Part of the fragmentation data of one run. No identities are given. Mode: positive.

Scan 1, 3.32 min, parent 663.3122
630.3459:8
629.3448:34
628.3416:100
611.3126:8
531.2908:10
517.2079:10
499.1974:7
432.1535:10
386.1671:19
368.1576:15
303.1268:12
285.1196:11
257.1233:9
242.1132:7
202.0827:17
200.1382:9
185.0915:9
175.1174:22
155.0799:10
145.0591:18
136.0746:8
104.0532:7

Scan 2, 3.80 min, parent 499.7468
493.2305:5
462.2676:6
391.2375:6
380.1452:25
279.0963:7
278.1518:21
251.1017:14
249.1590:7
229.1190:6
217.0806:25
202.1258:11
201.1227:100
189.0859:8
183.1119:6
171.0753:5
156.1019:18
147.1127:15
141.1016:10
136.0751:64
130.0855:9
129.1013:10
86.0971:18

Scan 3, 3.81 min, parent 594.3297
480.2765:8
464.2675:7
463.2701:24
462.2675:100
338.2547:11
337.2521:47
320.2456:4
319.2411:15
229.1564:5
227.1783:6
227.1423:12
217.0809:4
213.1617:7
209.1297:5
208.0627:11
199.1472:7
159.1142:5
159.0916:4
129.1015:4
126.0218:14
120.0804:8
86.0969:4

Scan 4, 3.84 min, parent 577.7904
462.2686:38
357.6898:27
357.1926:62
326.1731:40
311.1705:45
283.1759:31
255.1440:30
249.1240:36
237.1219:28
229.1538:32
229.1167:67
213.1578:33
211.1436:42
201.1228:89
183.1506:95
159.0927:26
136.0744:35
129.1040:29
120.0797:100
110.0717:43
86.0970:62
70.0661:28

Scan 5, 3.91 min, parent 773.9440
499.2922:3
498.2879:9
482.2788:9
481.2812:32
480.2776:100
464.2683:4
463.2699:14
462.2671:48
450.2667:3
356.2666:4
355.2625:14
338.2556:5
337.2522:18
319.2415:4
208.0632:3
161.1322:3
159.1166:2
126.0213:23

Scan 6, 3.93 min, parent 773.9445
499.2904:3
498.2883:10
482.2794:9
481.2811:32
480.2776:100
464.2685:4
463.2707:16
462.2672:51
450.2674:3
356.2660:4
355.2626:16
338.2549:5
337.2522:21
319.2415:5
208.0632:3
161.1317:3
159.1163:3
126.0214:31

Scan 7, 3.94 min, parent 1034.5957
1032.5958:3
1031.5918:4
516.2985:3
499.2910:4
498.2882:13
482.2789:9
481.2810:31
480.2778:100
464.2682:3
463.2703:9
462.2672:31
355.2630:6
337.2525:6
126.0213:9

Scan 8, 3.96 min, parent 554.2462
554.2457:100
538.2343:3
537.2383:12
536.2360:27
519.2272:2
518.2267:7
500.2129:2
480.2809:2
463.2737:1
462.2623:2
355.2635:2
337.2496:1
278.1613:1
229.1189:1
215.1376:1
211.1445:1
201.1224:1
187.1084:1
159.1190:1
159.0897:1
126.0225:5
120.0787:1

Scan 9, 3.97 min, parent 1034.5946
1032.5947:3
1031.5914:4
516.2983:3
499.2914:5
498.2881:15
482.2784:9
481.2808:30
480.2777:100
464.2682:3
463.2704:9
462.2671:32
355.2629:6
337.2520:6
126.0213:9

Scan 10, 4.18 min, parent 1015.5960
517.3035:3
516.2996:9
499.2902:7
498.2880:23
482.2788:4
481.2806:12
480.2780:40
465.2745:2
464.2719:11
463.2706:32
462.2670:100
338.2556:3
337.2526:14

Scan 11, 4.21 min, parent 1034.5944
1032.5948:6
1031.5918:9
517.3021:4
516.2990:12
500.2893:3
499.2915:10
498.2881:32
482.2787:4
481.2808:15
480.2778:49
464.2685:8
463.2706:30
462.2674:100
338.2557:3
337.2523:11

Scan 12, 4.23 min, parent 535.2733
520.2668:8
519.2267:4
518.2266:15
503.2641:5
502.2595:10
501.2165:8
500.2133:20
484.2479:21
480.2797:8
464.2731:8
463.2701:29
462.2665:100
413.2661:10
395.2584:11
338.2558:12
337.2523:40
319.2421:13
227.1412:9
208.0634:9
199.1459:6
148.0033:24
126.0208:11

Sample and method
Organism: Mus musculus
Instrument: impact
Method: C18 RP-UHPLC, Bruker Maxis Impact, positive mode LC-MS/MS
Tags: GNPS, Metabolomics, mus musculus
MassIVE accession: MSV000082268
